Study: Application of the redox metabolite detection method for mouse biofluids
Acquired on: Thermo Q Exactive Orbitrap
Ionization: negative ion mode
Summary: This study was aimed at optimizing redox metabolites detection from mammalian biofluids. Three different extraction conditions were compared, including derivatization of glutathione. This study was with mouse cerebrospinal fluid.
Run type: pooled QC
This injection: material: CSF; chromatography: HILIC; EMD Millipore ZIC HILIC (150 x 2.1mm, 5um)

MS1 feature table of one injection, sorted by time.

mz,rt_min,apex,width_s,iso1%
194.940,11.34,3.7e4,212,-
118.999,11.34,3.3e4,20,-
197.958,11.34,2.6e4,66,-
86.025,11.34,2.1e4,39,-
213.150,11.34,1.8e4,72,-
126.093,11.34,1.8e4,18,-
94.984,11.34,1.8e4,22,-
150.938,11.34,1.6e4,26,-
235.904,11.34,1.6e4,10,-
460.900,11.34,1.6e4,15,-
258.921,11.38,7.8e4,266,-
174.955,11.38,4.0e4,105,-
155.947,11.38,2.0e4,35,-
96.977,11.42,9.0e4,13,-
137.967,11.42,2.1e4,44,-
183.139,11.42,1.9e4,20,-
278.882,11.42,1.7e4,17,-
120.972,11.42,1.6e4,26,-
255.901,11.42,1.5e4,8,-
176.028,11.45,7.0e4,9,-
306.985,11.45,5.2e4,4,-
257.981,11.45,3.1e4,7,-
166.066,11.45,2.4e4,107,-
364.991,11.45,2.4e4,7,-
130.051,11.45,1.6e4,46,-
133.014,11.45,1.5e4,13,-
306.897,11.49,3.2e4,28,-
134.047,11.49,2.9e4,20,-
212.075,11.49,2.0e4,66,-
173.118,11.49,1.8e4,28,-
127.999,11.49,1.7e4,13,-
206.163,11.49,1.6e4,26,-
187.061,11.53,2.7e4,94,-
280.207,11.53,2.3e4,26,30
225.186,11.53,2.0e4,6,-
259.921,11.53,1.6e4,11,-
74.025,11.53,1.6e4,28,-
105.936,11.53,1.5e4,11,-
282.911,11.53,1.5e4,27,-
233.924,11.53,1.5e4,7,-
207.103,11.56,1.7e4,31,-
185.118,11.60,3.5e4,184,-
207.139,11.60,1.9e4,50,-
173.046,11.60,1.6e4,20,-
291.160,11.60,1.6e4,7,-
235.905,11.60,1.6e4,13,-
150.963,11.63,6.1e4,15,-
110.970,11.63,4.6e4,15,-
364.991,11.63,3.9e4,5,-
184.938,11.63,3.2e4,13,-
313.004,11.63,3.0e4,14,-
234.932,11.63,2.8e4,14,-
144.946,11.63,2.2e4,15,-
168.961,11.63,1.7e4,13,-
211.145,11.63,1.7e4,13,-
322.899,11.63,1.7e4,13,-
358.881,11.63,1.6e4,21,-
75.045,11.63,1.5e4,9,-
306.985,11.65,3.1e4,4,-
288.950,11.67,1.0e5,14,-
210.972,11.67,8.0e4,15,-
216.934,11.67,5.7e4,15,-
250.910,11.67,2.5e4,11,-
270.939,11.67,2.3e4,12,-
274.925,11.67,2.2e4,7,-
287.953,11.67,2.0e4,15,-
97.030,11.67,1.9e4,44,-
232.908,11.67,1.5e4,9,-
256.927,11.71,3.1e4,13,-
240.059,11.71,1.5e4,6,-
315.058,11.71,1.5e4,19,-
366.927,11.74,2.2e4,18,-
163.040,11.74,2.1e4,28,-
89.043,11.74,1.5e4,22,-
134.961,11.78,2.0e4,77,-
151.051,11.78,1.6e4,37,-
163.113,11.82,2.7e4,55,-
155.947,11.82,2.1e4,28,-
173.118,11.82,2.0e4,33,-
201.077,11.82,1.8e4,18,-
111.028,11.82,1.7e4,13,-
611.147,11.82,1.6e4,14,-
98.956,11.82,1.6e4,11,-
154.015,11.85,6.2e4,192,-
224.906,11.85,5.7e4,21,-
395.969,11.85,4.5e4,4,-
186.005,11.85,3.4e4,18,-
152.918,11.85,2.7e4,20,-
143.035,11.85,2.4e4,26,-
277.145,11.85,2.3e4,12,-
142.015,11.85,2.1e4,13,-
617.155,11.85,1.5e4,13,-
118.942,11.89,1.6e5,24,-
264.899,11.89,3.2e4,18,-
192.910,11.89,2.5e4,22,-
130.096,11.89,2.0e4,61,-
242.904,11.89,1.8e4,14,-
330.871,11.89,1.8e4,16,-
200.986,11.89,1.7e4,15,-
89.061,11.89,1.6e4,18,-
